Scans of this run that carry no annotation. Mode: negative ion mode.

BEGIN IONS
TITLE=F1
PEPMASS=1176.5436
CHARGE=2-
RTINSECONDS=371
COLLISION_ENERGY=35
128.0349 7
265.1298 23
283.1401 42
397.1832 27
609.2262 8
1030.9763 8
1167.5338 14
1168.0338 22
1168.5353 18
1176.5386 100
END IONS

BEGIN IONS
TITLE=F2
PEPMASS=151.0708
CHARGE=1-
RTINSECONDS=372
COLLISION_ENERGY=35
44.9978 5
86.0509 38
88.0665 100
106.0770 69
151.0702 12
END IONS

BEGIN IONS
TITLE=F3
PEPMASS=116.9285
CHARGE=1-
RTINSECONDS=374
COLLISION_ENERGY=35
73.0290 10
99.9252 100
116.9279 57
END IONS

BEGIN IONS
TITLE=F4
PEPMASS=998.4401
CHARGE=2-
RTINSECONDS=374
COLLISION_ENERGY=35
110.9930 3
128.0348 4
265.1297 11
283.1400 20
397.1831 13
790.3367 3
989.4316 12
989.9320 17
990.4328 8
998.4360 100
END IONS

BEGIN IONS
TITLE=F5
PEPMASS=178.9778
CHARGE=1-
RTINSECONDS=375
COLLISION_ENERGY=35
44.9977 100
47.0078 20
68.9953 6
90.9976 42
92.9952 14
134.9872 26
END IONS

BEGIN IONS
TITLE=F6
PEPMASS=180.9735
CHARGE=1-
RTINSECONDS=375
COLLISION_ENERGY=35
44.9977 100
49.0035 24
68.9953 8
90.9039 4
92.9194 19
92.9933 41
112.9850 8
136.9830 15
END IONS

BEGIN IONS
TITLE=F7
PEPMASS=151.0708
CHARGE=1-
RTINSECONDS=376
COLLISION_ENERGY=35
44.9978 8
86.0508 36
88.0665 100
106.0770 76
130.9921 4
151.0701 15
END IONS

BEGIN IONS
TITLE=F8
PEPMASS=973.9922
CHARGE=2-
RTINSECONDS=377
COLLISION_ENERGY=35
128.0346 13
284.1351 5
807.4072 5
807.9078 6
958.9835 8
959.4847 8
959.9870 4
965.4815 6
965.9796 4
973.9882 100
END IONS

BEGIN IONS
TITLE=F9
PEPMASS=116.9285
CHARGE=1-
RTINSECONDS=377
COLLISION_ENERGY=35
73.0291 8
99.9252 100
116.9279 61
END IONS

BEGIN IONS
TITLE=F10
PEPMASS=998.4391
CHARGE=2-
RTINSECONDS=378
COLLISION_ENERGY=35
149.6143 11
149.6241 12
265.1293 18
283.1398 35
397.1830 19
975.4933 12
989.4318 16
989.9306 27
990.4266 17
998.4367 100
END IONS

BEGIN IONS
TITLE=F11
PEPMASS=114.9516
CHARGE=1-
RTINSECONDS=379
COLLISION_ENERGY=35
41.9981 13
44.9978 22
45.0506 7
47.0020 24
68.9953 50
71.0136 9
97.9308 73
114.9510 100
END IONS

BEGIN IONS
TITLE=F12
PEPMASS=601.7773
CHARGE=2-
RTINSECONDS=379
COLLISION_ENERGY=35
131.0822 4
166.0618 19
184.0723 27
202.0828 9
241.0937 4
491.2246 8
554.2676 5
592.7698 24
593.2712 5
601.7748 100
END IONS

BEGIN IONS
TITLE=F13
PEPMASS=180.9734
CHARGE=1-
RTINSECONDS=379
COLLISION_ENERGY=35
44.9977 100
49.0035 26
68.9953 8
90.9037 5
92.9194 21
92.9932 43
112.9849 6
136.9828 18
END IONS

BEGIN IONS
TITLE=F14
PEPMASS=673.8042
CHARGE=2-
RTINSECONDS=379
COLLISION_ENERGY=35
166.0617 4
184.0722 16
241.0937 4
298.1149 4
346.1357 5
554.2668 4
664.7964 15
665.2972 7
673.8008 100
983.4545 4
END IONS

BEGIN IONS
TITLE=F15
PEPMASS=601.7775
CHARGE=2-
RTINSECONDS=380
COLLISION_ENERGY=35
149.6069 17
149.6165 25
149.6266 25
166.0614 71
184.0718 100
185.0752 20
202.0824 33
491.7250 21
593.2705 96
593.7728 48
END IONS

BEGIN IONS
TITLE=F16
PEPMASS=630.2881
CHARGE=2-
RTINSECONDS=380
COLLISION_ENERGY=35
113.0353 5
127.0509 9
167.0458 5
184.0723 7
241.0936 18
259.1040 5
491.2245 4
621.2803 18
621.7819 5
630.2854 100
END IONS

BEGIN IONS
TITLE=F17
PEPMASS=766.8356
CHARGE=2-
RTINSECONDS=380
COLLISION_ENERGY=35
184.0723 13
241.0937 6
554.2680 5
704.7921 7
748.8231 7
749.3249 6
757.8288 38
758.3302 33
766.8336 100
983.4562 6
END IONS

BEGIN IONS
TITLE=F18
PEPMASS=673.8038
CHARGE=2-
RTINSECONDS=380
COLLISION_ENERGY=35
166.0613 24
178.2953 31
184.0718 89
241.0933 27
298.1147 23
346.1356 27
665.2979 100
665.7982 50
675.3048 51
984.4572 26
END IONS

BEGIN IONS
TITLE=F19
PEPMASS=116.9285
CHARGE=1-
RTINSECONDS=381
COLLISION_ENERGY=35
73.0290 8
99.9252 100
116.9279 61
END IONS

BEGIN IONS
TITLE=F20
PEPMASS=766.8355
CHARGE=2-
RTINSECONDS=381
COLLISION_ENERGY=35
184.0723 27
241.0937 13
696.2873 10
705.2927 14
749.3244 19
758.3296 100
758.8306 51
759.3320 19
768.3364 57
984.4580 11
END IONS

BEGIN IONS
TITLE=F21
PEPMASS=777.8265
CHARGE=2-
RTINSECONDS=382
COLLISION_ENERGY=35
149.6093 12
149.6188 16
149.6288 13
149.6384 8
184.0718 13
418.0966 6
576.2489 13
768.8189 35
769.3215 26
777.8243 100
END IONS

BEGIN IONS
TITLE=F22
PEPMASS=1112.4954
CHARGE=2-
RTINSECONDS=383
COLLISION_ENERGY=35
128.0349 6
265.1299 13
283.1403 21
397.1834 16
904.8930 5
1046.4746 5
1103.4872 12
1103.9882 17
1104.4878 11
1112.4918 100
END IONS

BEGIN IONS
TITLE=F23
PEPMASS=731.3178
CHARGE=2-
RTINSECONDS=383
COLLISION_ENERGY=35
184.0723 16
241.0938 8
554.2681 7
704.7932 8
705.2931 6
713.8015 9
722.3110 28
722.8119 28
731.3156 100
983.4570 6
END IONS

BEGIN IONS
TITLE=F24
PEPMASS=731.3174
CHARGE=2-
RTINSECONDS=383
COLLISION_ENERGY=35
184.0724 40
241.0939 19
705.2946 24
713.8071 17
714.3024 26
722.8124 100
723.3130 53
723.8143 20
732.8193 67
984.4594 17
END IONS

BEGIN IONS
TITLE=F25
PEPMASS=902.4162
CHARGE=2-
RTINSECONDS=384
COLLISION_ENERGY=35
178.2983 13
661.3666 50
662.3696 22
772.3293 12
870.3298 11
872.4622 14
893.4085 23
893.9099 33
894.4103 14
902.4135 100
END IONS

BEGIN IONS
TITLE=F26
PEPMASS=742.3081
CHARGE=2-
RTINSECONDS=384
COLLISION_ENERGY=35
184.0723 11
554.2676 5
576.2499 13
715.7840 6
724.2966 5
724.7926 7
733.3010 27
733.8025 24
742.3062 100
1005.4380 6
END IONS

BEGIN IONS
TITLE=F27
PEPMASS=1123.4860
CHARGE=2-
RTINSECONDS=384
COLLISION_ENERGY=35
178.2952 18
265.1295 6
283.1397 15
397.1830 12
842.8665 3
900.3774 5
900.8792 4
1114.4780 5
1114.9766 8
1123.4818 100
END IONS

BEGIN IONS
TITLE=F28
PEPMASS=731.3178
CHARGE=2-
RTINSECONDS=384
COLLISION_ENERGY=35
178.2929 10
184.0719 26
241.0932 10
705.7955 20
714.3070 16
714.8010 19
723.3125 84
723.8137 31
732.8193 100
733.3201 39
END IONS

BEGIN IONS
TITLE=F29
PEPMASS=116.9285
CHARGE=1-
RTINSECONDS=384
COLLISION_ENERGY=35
73.0290 9
99.9252 100
116.9279 55
END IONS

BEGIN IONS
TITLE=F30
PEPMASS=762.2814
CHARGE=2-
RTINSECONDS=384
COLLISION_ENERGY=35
184.0719 9
469.0578 9
487.0680 8
735.2640 18
735.7646 15
744.2684 39
744.7696 45
752.7760 17
753.2735 100
753.7743 94
END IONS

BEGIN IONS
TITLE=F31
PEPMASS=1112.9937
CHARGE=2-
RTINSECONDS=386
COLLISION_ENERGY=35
128.0346 5
178.2992 9
265.1294 11
283.1398 18
397.1830 7
904.3924 6
904.8923 5
1103.9808 13
1104.4816 12
1112.9868 100
END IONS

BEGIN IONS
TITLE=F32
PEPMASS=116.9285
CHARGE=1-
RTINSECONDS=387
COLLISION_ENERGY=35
73.0290 6
99.9252 100
116.9279 56
END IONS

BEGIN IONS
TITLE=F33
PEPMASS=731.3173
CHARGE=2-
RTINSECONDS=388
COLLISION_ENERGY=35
178.2927 12
184.0718 16
241.0932 8
704.7914 7
705.2919 7
713.8007 13
722.3093 34
722.8115 32
731.3152 100
983.4579 7
END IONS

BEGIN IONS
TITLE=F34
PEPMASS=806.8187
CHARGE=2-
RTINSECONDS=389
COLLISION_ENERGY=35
184.0723 9
554.2679 5
748.8233 12
749.3245 9
757.8286 37
758.3300 31
797.8118 8
798.3129 7
806.8168 100
983.4562 6
END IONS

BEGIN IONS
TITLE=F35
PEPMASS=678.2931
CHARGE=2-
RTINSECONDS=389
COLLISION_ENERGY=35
178.2984 26
269.1241 18
524.2087 21
554.2195 30
563.2599 70
611.7711 19
660.2789 22
669.2853 100
669.7864 57
678.2897 69
END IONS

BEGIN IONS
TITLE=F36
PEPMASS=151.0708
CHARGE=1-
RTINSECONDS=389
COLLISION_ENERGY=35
41.9981 5
44.9978 7
86.0508 42
88.0665 100
88.8977 4
106.0770 59
134.1433 4
151.0701 7
END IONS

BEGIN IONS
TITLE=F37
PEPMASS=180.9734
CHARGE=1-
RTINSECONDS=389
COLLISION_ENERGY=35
44.9977 100
49.0035 24
68.9953 7
92.9194 17
92.9933 41
112.9850 6
136.9829 22
END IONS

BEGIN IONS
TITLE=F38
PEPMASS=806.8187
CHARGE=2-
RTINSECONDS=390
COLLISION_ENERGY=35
184.0723 20
749.3247 31
749.8260 15
758.3300 100
758.8310 54
759.3324 17
798.3132 20
798.8146 10
808.3204 46
984.4590 11
END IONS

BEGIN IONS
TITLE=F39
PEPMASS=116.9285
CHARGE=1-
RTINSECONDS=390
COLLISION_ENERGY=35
73.0290 8
99.9252 100
116.9279 53
END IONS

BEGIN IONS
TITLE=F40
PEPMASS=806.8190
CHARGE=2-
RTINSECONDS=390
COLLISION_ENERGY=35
178.2928 10
184.0720 17
749.8253 34
750.3266 10
758.8306 100
759.3319 36
798.8140 20
799.3137 9
808.3204 90
808.8221 27
END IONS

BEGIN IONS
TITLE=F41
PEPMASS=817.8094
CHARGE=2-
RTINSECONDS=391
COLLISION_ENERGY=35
178.2998 6
184.0721 6
576.2498 12
759.8134 10
760.3147 8
768.8192 48
769.3205 41
808.8024 9
809.3035 9
817.8071 100
END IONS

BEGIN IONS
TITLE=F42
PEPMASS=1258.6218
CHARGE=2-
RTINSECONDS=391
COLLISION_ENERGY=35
357.1595 13
537.2669 48
538.2697 11
661.3671 42
662.3700 13
872.4614 17
1249.6145 13
1250.1151 18
1250.6155 12
1258.6189 100
END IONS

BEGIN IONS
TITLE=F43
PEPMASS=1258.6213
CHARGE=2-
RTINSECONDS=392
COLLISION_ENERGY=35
357.1586 12
537.2663 38
538.2693 21
661.3661 30
662.3693 22
873.4625 10
1250.6155 22
1251.1156 13
1260.1218 100
1260.6235 37
END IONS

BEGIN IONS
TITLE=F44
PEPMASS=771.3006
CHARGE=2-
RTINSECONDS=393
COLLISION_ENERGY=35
149.6077 10
149.6174 17
149.6274 14
149.6371 8
184.0716 9
713.3052 12
713.8026 11
722.3100 35
722.8118 33
771.2980 100
END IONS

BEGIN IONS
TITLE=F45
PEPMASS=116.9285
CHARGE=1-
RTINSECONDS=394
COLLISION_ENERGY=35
73.0291 7
99.9253 100
116.9279 59
END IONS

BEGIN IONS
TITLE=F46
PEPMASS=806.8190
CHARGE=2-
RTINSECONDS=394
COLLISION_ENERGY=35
178.2926 11
178.3025 5
184.0720 9
748.8228 11
749.3242 6
757.8284 39
758.3296 27
797.8118 6
798.3123 7
806.8167 100
END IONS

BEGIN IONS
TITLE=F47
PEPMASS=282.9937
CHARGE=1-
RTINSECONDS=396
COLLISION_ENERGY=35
96.9405 22
98.9562 36
114.9510 100
129.0550 18
142.9458 36
154.9458 9
162.9873 9
165.0028 13
183.0134 11
211.0081 21
END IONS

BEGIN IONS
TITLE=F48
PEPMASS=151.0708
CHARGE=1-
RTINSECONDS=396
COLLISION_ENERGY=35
44.9979 5
86.0508 39
88.0665 100
106.0770 61
151.0702 9
END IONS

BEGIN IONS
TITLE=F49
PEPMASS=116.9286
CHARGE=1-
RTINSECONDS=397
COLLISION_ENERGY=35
73.0291 8
99.9252 100
116.9279 55
END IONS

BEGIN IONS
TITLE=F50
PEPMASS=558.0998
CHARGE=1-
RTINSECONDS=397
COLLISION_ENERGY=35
183.0367 6
214.0008 7
215.0085 13
229.9956 100
231.0032 11
406.0277 17
END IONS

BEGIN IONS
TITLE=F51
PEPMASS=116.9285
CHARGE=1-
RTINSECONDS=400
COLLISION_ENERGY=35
73.0290 9
99.9252 100
116.9279 59
END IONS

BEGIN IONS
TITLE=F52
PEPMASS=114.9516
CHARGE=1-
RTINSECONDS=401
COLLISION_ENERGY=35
41.9981 15
44.9977 28
47.0020 32
68.9953 65
97.9308 100
114.9511 92
END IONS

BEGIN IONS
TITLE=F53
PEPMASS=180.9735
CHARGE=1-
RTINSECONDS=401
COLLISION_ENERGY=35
44.9977 100
49.0035 24
68.9953 8
92.9195 16
92.9933 45
112.9851 5
136.9830 15
END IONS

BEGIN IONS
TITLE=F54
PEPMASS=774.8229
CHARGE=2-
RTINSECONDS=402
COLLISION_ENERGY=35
167.0455 4
184.0720 5
265.1297 15
283.1400 28
397.1827 12
763.3509 6
765.8144 14
766.3149 13
774.8201 100
793.3613 5
END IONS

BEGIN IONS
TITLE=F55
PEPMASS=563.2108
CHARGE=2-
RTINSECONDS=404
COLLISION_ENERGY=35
88.0397 14
96.0084 21
128.0345 12
130.0613 20
178.2933 15
425.1570 14
554.2037 62
554.7043 17
563.2090 100
607.2509 16
END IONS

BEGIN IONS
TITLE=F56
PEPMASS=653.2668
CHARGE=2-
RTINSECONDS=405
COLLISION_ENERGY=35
149.6157 6
149.6257 5
184.0718 15
398.1665 10
626.7413 6
635.2542 6
635.7478 6
644.2592 38
644.7599 12
653.2646 100
END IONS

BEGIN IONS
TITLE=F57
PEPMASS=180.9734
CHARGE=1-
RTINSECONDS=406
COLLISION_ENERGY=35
44.9977 100
49.0035 26
68.9953 10
90.9039 5
92.9195 13
92.9933 37
136.9829 16
END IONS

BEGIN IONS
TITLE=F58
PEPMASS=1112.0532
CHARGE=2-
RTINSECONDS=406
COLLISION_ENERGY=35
148.0431 6
149.6180 9
149.6279 7
329.1644 6
373.1541 8
584.1843 23
602.1950 11
1075.5315 7
1090.0344 8
1112.0491 100
END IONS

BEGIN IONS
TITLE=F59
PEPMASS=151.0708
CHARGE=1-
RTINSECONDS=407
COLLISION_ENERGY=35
86.0509 38
88.0665 100
106.0769 62
151.0699 8
END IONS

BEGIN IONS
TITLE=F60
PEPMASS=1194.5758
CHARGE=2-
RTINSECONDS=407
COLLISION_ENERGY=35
178.2927 15
357.1591 18
409.1721 39
466.2407 16
661.3668 50
662.3698 18
872.4612 19
1186.0658 16
1186.5690 14
1194.5713 100
END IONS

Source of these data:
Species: Homo sapiens
Mass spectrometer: Thermo Orbitrap Fusion Lumos Tribrid
Preparation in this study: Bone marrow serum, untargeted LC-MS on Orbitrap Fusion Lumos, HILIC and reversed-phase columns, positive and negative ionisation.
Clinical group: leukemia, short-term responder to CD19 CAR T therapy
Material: bone marrow serum
Time: day 28 after CAR T infusion
Method: reversed-phase negative
Treatment: CD19 CAR T cell therapy
Study: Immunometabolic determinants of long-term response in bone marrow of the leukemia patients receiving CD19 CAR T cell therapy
